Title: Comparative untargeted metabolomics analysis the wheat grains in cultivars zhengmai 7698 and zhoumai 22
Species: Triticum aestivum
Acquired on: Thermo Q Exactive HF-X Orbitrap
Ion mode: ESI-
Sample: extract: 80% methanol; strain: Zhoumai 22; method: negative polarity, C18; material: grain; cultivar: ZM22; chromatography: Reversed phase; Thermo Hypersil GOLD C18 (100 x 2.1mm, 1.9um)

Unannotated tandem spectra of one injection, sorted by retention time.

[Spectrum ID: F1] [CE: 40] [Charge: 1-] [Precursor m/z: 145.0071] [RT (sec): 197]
62.371:1.000
83.382:0.711
83.481:0.792
102.591:0.781
135.679:0.954

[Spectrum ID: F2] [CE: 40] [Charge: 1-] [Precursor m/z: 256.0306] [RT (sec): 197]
75.054:0.254
105.144:0.210
114.952:0.342
175.204:0.218
189.806:0.228
197.994:0.200
219.845:1.000
237.045:0.207
256.032:0.359

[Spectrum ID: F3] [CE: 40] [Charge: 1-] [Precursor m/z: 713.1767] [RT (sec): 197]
81.952:0.703
300.980:1.000
355.212:0.710
393.196:0.717
551.858:0.705
555.714:0.728

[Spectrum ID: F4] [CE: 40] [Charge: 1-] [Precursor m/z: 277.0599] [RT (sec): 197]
52.238:0.230
62.373:0.218
62.665:0.191
66.154:0.210
78.409:0.189
93.308:0.201
187.026:0.236
200.377:0.203
217.844:0.342
217.869:1.000

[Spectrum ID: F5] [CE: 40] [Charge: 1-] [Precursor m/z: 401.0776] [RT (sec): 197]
94.959:0.300
102.985:0.463
135.021:0.328
135.032:1.000
152.963:0.305
300.983:0.667
301.018:0.365
373.867:0.295

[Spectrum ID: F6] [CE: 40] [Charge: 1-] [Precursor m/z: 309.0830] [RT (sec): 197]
59.013:0.297
146.083:0.306
218.125:1.000
300.997:0.316
309.083:0.283

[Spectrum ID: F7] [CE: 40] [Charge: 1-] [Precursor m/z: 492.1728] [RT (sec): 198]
69.916:0.240
88.952:0.283
89.024:0.274
112.012:0.279
116.920:0.283
136.077:0.366
150.057:1.000
301.001:0.607
341.706:0.283
474.166:0.629

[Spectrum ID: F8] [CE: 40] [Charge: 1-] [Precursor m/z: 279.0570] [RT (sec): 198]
89.025:0.156
165.214:0.164
171.895:0.181
214.928:0.172
216.203:1.000
216.230:0.734

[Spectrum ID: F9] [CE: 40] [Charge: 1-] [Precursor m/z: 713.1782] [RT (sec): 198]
72.923:0.245
272.769:0.264
300.991:1.000
465.932:0.291
519.562:0.288

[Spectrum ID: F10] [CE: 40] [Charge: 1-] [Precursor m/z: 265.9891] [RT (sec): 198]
92.920:0.041
133.016:0.091
134.046:1.000
150.041:0.288
219.848:0.114
219.986:0.097

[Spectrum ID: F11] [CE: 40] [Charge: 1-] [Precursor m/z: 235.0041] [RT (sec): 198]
80.114:0.081
148.041:0.139
151.002:0.113
166.925:0.146
215.752:1.000
226.078:0.084

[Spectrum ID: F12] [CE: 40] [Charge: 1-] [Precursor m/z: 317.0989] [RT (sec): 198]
79.050:0.124
89.024:0.297
112.984:1.000
180.915:0.167
215.763:0.166
300.982:0.163

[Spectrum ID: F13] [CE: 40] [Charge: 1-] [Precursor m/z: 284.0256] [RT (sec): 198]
98.956:0.355
114.951:0.287
142.946:0.178
228.037:0.219
250.966:0.131
256.031:1.000
278.005:0.120

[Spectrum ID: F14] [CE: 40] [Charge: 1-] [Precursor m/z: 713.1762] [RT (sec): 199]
68.000:0.765
158.031:0.848
300.991:1.000
403.456:0.719
581.210:0.821

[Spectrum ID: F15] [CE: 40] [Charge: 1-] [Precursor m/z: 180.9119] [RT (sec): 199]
59.013:0.140
71.013:0.158
89.023:0.169
92.919:0.236
92.993:0.494
101.023:0.175
112.984:0.325
136.909:0.140
136.982:1.000
166.026:0.104

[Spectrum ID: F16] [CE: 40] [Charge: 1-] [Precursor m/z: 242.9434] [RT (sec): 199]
118.966:0.125
146.960:0.806
174.955:1.000
221.178:0.170

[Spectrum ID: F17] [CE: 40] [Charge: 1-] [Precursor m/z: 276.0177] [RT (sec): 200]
102.949:0.172
103.920:0.081
181.899:0.087
186.022:1.000
204.034:0.084
230.016:0.237
232.030:0.136
233.110:0.059
248.023:0.665
276.021:0.057

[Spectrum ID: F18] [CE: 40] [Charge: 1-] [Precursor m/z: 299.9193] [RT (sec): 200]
57.043:0.182
80.083:0.205
100.947:0.174
139.142:0.179
215.766:1.000
225.182:0.218

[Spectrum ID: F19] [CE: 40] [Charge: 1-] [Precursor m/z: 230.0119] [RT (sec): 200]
82.029:0.448
98.024:0.521
99.925:0.458
102.056:0.502
181.899:0.854
185.927:0.371
186.024:0.939
212.059:0.437
218.027:1.000
218.054:0.613

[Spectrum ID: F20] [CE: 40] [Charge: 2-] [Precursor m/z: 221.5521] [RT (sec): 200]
59.013:0.200
92.995:0.237
174.920:0.423
192.929:1.000
193.928:0.189
202.916:0.197
206.024:0.286
218.588:0.574
218.614:0.283
301.004:0.283

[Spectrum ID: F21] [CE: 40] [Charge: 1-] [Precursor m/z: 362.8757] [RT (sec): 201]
52.004:0.068
68.024:0.086
89.023:0.115
99.926:0.091
126.874:0.085
126.886:0.086
214.986:1.000
295.102:0.402
300.983:0.281
317.087:0.112

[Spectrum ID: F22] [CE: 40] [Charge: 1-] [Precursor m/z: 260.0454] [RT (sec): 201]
65.071:0.078
130.086:0.518
217.800:0.500
230.038:0.241
232.052:0.225
260.046:1.000

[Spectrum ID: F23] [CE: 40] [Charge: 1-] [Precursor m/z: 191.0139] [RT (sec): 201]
58.958:0.076
85.028:0.150
87.008:0.254
87.924:0.117
102.948:1.000
111.008:0.738
129.019:0.048
146.898:0.065
146.938:0.465
162.895:0.060

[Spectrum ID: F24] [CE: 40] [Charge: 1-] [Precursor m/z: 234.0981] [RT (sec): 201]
100.954:0.173
101.925:0.217
137.015:0.171
158.082:0.259
234.099:1.000

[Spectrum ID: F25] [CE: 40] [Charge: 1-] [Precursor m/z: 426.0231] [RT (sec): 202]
56.921:0.330
65.006:0.327
78.959:1.000
134.048:0.482
158.926:0.480
200.971:0.343
243.129:0.410
292.726:0.380
300.999:0.406

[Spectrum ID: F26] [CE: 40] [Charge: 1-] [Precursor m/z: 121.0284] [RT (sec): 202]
61.935:0.059
62.387:0.137
95.202:0.067
103.651:0.060
111.541:0.057
119.007:0.060
121.028:1.000

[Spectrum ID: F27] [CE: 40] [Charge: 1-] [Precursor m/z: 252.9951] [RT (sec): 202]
62.398:0.106
62.401:0.141
135.929:0.096
163.002:0.140
206.992:0.201
214.421:0.107
215.364:1.000

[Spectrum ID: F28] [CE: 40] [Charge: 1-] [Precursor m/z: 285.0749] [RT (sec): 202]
62.476:1.000
62.480:0.861
169.667:0.618
257.034:0.806

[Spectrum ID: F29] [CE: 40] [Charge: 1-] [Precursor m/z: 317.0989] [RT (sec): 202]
89.023:0.399
112.985:1.000
133.050:0.231
177.168:0.152
215.761:0.223

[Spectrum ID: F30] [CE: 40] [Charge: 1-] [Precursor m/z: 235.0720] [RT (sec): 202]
147.004:0.883
148.041:1.000
151.003:0.740
154.160:0.687
166.925:0.869
184.963:0.647
216.863:0.801
216.924:0.833

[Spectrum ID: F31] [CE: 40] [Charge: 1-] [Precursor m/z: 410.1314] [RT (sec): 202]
51.239:0.272
53.708:0.268
62.367:0.377
72.211:0.257
143.036:0.537
218.702:1.000
218.728:0.637
297.189:0.290
300.981:0.502

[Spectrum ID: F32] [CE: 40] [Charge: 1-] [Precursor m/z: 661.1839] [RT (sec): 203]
215.874:0.330
215.901:1.000
291.319:0.128
300.968:0.167
301.004:0.354

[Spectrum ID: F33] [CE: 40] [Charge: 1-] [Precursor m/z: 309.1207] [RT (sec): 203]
71.013:0.198
89.024:0.157
104.953:0.214
130.835:0.160
146.083:0.353
217.752:0.239
300.986:0.349
309.116:1.000

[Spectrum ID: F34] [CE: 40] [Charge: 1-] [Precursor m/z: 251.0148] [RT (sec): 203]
66.019:0.109
121.027:0.166
137.022:0.242
183.027:0.542
215.762:1.000

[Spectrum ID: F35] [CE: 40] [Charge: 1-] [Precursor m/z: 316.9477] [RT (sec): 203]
89.024:0.257
112.984:1.000
159.042:0.230
215.057:0.137
217.853:0.879
300.996:0.317

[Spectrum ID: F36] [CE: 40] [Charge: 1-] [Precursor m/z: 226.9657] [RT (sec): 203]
94.029:0.611
101.024:0.127
130.983:0.563
136.041:0.163
152.918:0.228
158.977:0.737
180.914:0.385
180.992:0.129
181.071:0.474
184.061:1.000

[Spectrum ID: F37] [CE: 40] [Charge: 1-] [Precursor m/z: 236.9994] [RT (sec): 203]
71.013:0.557
82.973:0.453
103.920:0.447
115.003:0.521
120.997:0.826
132.991:0.661
152.998:1.000
165.018:0.505

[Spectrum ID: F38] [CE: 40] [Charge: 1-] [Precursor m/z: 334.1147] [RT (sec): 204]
112.040:0.234
150.043:0.177
216.241:0.376
216.267:1.000
266.092:0.155
288.009:0.155
300.987:0.383

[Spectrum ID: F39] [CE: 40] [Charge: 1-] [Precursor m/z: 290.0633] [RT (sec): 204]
51.070:0.124
61.988:0.258
71.967:0.119
103.920:0.126
123.118:0.118
186.218:0.132
216.271:1.000
243.882:0.191
261.893:0.167

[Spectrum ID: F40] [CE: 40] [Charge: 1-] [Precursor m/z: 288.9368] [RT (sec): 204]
88.851:0.385
108.708:0.395
159.283:0.373
174.957:0.743
210.465:0.346
216.269:0.566
221.565:0.723
221.589:1.000
225.677:0.389
280.855:0.351

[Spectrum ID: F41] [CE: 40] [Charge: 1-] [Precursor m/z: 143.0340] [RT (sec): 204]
57.075:0.891
69.739:0.845
71.553:1.000
96.063:0.827
134.628:0.895

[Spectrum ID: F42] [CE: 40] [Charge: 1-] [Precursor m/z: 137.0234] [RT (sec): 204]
62.408:1.000
117.027:0.633
118.312:0.581

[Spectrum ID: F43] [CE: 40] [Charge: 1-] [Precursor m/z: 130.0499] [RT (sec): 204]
53.989:0.877
54.228:0.951
62.393:1.000
96.930:0.843
98.886:0.954

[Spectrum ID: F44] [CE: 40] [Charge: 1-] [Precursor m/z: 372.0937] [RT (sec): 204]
99.065:0.188
122.025:0.198
249.064:0.291
300.982:1.000

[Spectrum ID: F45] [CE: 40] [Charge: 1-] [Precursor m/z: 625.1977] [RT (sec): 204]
54.381:0.334
82.228:0.305
101.814:0.352
122.871:0.364
126.341:0.281
221.575:1.000
221.598:0.555
270.642:0.333
272.277:0.288
300.997:0.675

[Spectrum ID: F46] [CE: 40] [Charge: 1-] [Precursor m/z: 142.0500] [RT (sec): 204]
51.870:0.578
62.392:1.000
91.614:0.745
98.451:0.689

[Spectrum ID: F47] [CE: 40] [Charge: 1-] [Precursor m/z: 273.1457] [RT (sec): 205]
94.030:0.079
184.064:0.209
227.067:1.000
263.294:0.103

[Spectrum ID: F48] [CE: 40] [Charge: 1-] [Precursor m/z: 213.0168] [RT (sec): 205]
56.964:0.581
87.008:1.000
111.008:0.544
111.019:0.885
114.056:0.714
115.975:0.545
124.948:0.535
150.916:0.733
168.939:0.687
211.076:0.496

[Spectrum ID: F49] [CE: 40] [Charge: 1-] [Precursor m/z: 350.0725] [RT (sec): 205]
150.041:1.000
153.007:0.250
207.851:0.220
218.054:0.227
223.875:0.246
234.773:0.219
282.089:0.664
295.947:0.250
300.969:0.275
301.004:0.487

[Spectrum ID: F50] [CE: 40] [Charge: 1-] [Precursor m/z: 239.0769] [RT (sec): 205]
92.951:0.386
102.957:1.000
210.897:0.806

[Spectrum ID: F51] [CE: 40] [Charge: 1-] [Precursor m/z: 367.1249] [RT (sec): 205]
79.076:0.281
288.089:0.285
301.001:1.000
367.126:0.658

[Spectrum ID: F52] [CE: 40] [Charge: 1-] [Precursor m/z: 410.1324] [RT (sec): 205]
51.147:0.391
91.020:0.392
115.260:0.400
143.035:0.851
193.527:0.432
214.467:0.631
214.520:0.953
221.575:1.000
221.596:0.703
300.990:0.806

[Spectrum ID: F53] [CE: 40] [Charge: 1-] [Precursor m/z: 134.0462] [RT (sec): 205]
51.067:0.501
80.007:0.525
87.101:0.479
134.047:1.000

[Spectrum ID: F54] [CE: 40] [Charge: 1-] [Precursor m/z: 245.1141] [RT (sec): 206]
116.072:0.896
158.998:0.503
191.874:0.486
226.989:0.739
245.116:1.000

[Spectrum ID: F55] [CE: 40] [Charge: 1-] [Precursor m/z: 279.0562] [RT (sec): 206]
51.927:0.836
101.897:0.902
140.017:0.877
176.960:0.922
189.023:1.000
261.002:0.877

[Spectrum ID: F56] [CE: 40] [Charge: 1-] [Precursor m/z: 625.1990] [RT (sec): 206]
93.091:0.096
215.968:1.000
300.988:0.281
304.741:0.098
310.706:0.088
503.966:0.105

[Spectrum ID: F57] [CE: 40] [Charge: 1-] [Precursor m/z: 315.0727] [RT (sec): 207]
108.021:0.718
152.011:0.658
300.974:0.463
301.007:0.418
315.075:1.000

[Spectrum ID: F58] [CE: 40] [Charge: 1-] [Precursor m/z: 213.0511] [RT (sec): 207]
78.958:0.345
87.008:0.643
111.020:1.000
114.056:0.707
129.125:0.397
144.991:0.494
168.939:0.459
213.054:0.537

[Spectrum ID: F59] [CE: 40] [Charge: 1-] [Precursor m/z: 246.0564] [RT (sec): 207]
55.986:0.181
99.879:0.193
139.967:0.196
158.077:0.385
202.068:0.400
218.073:0.183
220.978:0.282
246.056:1.000

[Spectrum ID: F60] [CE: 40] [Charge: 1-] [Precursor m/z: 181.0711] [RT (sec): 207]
59.013:0.126
71.013:0.136
89.023:0.136
92.919:0.201
92.993:0.421
101.023:0.197
112.984:0.319
136.909:0.137
136.982:1.000
181.073:0.407

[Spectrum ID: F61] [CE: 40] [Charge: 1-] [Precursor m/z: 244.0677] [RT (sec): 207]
56.996:0.127
130.087:0.306
188.078:0.192
216.073:0.883
218.124:1.000
244.072:0.656

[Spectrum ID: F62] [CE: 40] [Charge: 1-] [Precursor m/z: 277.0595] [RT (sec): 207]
57.989:0.262
66.905:0.224
122.978:0.247
158.998:0.368
187.025:0.572
218.759:1.000

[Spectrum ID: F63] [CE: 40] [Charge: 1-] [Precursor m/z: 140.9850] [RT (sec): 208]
51.395:0.566
61.355:0.607
62.379:1.000
66.427:0.481
129.388:0.562

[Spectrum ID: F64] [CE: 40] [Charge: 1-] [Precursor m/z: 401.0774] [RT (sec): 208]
62.958:0.273
84.064:0.265
135.032:0.866
205.019:0.340
300.980:1.000
339.243:0.354
339.293:0.342
358.674:0.297
371.242:0.290
401.083:0.803

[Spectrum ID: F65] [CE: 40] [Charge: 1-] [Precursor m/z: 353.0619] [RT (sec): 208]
51.919:0.467
215.170:0.894
215.220:0.839
300.993:1.000

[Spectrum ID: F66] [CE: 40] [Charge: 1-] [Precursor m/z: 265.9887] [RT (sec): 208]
107.036:0.047
133.015:0.047
134.046:1.000
150.041:0.162
219.847:0.041
219.986:0.085

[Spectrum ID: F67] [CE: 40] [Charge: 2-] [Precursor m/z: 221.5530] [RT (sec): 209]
59.013:0.256
71.013:0.165
92.996:0.179
101.024:0.249
142.308:0.173
145.097:0.167
174.920:0.568
192.929:1.000
217.901:0.917
300.999:0.317

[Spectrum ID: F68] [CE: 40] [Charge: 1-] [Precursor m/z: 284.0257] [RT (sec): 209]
51.041:0.096
71.079:0.092
98.956:0.261
114.951:0.384
142.946:0.458
210.026:0.136
256.031:1.000

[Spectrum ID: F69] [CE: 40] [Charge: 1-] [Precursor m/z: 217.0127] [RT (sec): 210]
57.069:0.358
71.021:0.415
71.069:0.376
96.960:1.000
116.071:0.573
128.966:0.404
150.842:0.431
173.094:0.899

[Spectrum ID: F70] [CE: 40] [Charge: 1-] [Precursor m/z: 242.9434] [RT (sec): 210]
118.957:0.041
118.966:0.169
146.960:0.764
174.955:1.000

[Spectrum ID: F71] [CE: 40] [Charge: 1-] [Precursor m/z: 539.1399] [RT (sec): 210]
58.071:0.268
153.913:0.301
219.209:0.938
219.235:1.000
255.165:0.329
300.996:0.638

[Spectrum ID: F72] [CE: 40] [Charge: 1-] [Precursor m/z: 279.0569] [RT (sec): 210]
62.466:1.000
66.946:0.580
69.624:0.641
115.769:0.605
127.876:0.594
160.331:0.657
218.444:0.705
262.250:0.747

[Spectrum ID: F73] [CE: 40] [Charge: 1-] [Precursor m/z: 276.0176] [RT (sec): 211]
87.924:0.062
102.948:0.160
103.920:0.083
130.087:0.079
186.022:1.000
204.035:0.124
230.015:0.175
232.031:0.155
248.023:0.458
276.021:0.091

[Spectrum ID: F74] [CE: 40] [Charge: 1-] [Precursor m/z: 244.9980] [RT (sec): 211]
116.071:0.328
138.848:0.242
195.766:0.283
209.017:0.252
217.079:0.292
217.751:0.547
217.777:1.000
226.992:0.264

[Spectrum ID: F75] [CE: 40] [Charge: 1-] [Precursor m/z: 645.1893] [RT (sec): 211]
98.974:0.542
137.007:0.442
182.964:0.534
301.001:0.710
336.215:0.473
645.193:1.000

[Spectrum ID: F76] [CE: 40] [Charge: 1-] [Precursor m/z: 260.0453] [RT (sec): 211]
130.086:0.545
146.962:0.070
162.079:0.052
215.975:0.100
216.909:0.106
230.036:0.115
232.055:0.166
260.046:1.000

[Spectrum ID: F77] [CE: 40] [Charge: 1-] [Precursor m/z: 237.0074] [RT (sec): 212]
87.924:0.324
103.920:0.344
104.995:0.291
115.003:0.553
120.997:1.000
152.997:0.392
159.069:0.276
213.252:0.309
237.006:0.269

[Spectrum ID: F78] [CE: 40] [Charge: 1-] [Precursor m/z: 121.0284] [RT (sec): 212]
50.479:0.049
52.016:0.066
54.329:0.060
68.801:0.060
82.788:0.059
97.787:0.054
110.845:0.059
121.028:1.000

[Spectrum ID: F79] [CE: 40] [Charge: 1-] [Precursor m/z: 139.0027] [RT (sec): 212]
59.570:0.581
59.691:0.663
62.412:1.000
68.056:0.595
68.692:0.702
74.284:0.762
78.117:0.714
78.953:0.666
96.452:0.730

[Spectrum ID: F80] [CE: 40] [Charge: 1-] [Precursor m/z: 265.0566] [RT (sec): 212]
59.013:1.000
89.024:0.594
112.985:0.696
147.032:0.349
148.086:0.334
196.889:0.420
248.914:0.346

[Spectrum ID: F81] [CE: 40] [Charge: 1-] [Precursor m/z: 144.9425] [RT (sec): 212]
51.753:0.744
60.598:1.000
62.359:0.905
69.513:0.822
70.351:0.743
74.733:0.774
79.326:0.885

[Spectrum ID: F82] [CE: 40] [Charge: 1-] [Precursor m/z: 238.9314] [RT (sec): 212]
56.080:0.309
102.956:1.000
210.896:0.671

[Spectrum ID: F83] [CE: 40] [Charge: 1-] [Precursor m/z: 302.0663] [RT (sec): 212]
134.047:0.606
278.022:0.507
302.068:1.000

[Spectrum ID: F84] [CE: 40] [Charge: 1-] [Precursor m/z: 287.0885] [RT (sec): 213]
116.997:0.269
139.052:0.364
167.047:0.534
218.984:0.262
241.086:1.000

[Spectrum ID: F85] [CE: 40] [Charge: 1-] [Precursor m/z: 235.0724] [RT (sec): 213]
74.939:0.416
137.118:0.442
148.041:1.000
216.924:0.519

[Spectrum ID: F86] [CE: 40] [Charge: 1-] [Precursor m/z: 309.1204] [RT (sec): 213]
59.013:0.399
146.082:0.526
164.059:0.244
300.967:0.476
301.009:1.000

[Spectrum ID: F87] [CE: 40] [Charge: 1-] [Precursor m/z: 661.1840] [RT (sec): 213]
114.077:0.833
159.051:0.869
315.934:0.983
630.779:1.000

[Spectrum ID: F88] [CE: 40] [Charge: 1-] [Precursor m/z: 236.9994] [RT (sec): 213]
50.003:0.248
51.052:0.257
60.008:0.309
103.920:0.340
115.003:0.672
120.997:1.000
132.991:0.452
158.957:0.344
173.004:0.341

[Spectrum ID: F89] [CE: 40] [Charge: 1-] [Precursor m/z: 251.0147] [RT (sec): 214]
121.027:0.236
137.023:0.395
183.027:1.000
195.987:0.122
217.783:0.295
217.809:0.561
222.924:0.144
225.863:0.117
233.175:0.129
251.017:0.214

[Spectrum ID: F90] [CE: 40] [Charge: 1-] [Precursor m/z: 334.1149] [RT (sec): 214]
112.040:0.933
136.040:0.453
174.920:0.367
192.930:0.460
216.977:0.390
219.205:1.000
219.231:0.991
249.925:0.355
266.091:0.442
301.007:0.362

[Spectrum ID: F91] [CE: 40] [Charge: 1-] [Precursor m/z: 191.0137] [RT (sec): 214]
58.958:0.074
85.028:0.162
87.008:0.241
87.924:0.121
102.948:1.000
111.008:0.608
129.018:0.049
146.898:0.067
146.938:0.469
162.895:0.067

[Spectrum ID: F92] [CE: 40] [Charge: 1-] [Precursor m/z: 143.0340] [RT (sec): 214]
53.589:0.995
90.218:1.000

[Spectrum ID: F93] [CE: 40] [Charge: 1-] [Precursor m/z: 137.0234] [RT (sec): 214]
51.639:0.600
62.409:1.000
66.814:0.624
73.602:0.688
74.965:0.652
78.977:0.737
99.518:0.712

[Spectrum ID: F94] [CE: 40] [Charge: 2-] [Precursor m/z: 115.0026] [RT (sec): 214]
50.971:0.230
61.745:0.249
80.915:0.235
90.633:0.228
102.174:0.253
107.006:0.217
120.597:0.209
210.839:0.227
220.550:1.000

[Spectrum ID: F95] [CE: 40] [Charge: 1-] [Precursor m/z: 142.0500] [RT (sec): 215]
50.714:0.693
59.360:0.707
62.374:1.000

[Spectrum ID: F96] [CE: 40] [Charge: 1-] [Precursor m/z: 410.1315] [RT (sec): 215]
61.977:0.074
143.034:0.434
193.801:0.082
214.950:1.000
300.986:0.243
325.239:0.098

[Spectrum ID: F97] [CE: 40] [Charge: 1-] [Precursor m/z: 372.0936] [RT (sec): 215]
91.902:0.446
249.064:0.943
300.979:0.928
372.098:1.000

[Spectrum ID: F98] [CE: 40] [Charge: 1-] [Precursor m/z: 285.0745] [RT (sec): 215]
57.007:0.164
96.959:0.198
219.889:1.000
260.062:0.252

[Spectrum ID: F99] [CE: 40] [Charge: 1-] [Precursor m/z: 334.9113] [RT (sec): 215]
62.310:0.368
62.335:0.338
112.791:0.329
133.199:0.389
175.710:0.380
215.430:0.537
215.477:0.718
221.564:0.549
221.587:1.000
311.419:0.345

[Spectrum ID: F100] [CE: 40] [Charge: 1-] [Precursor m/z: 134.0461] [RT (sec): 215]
53.577:0.511
61.578:0.516
96.376:0.503
134.047:1.000
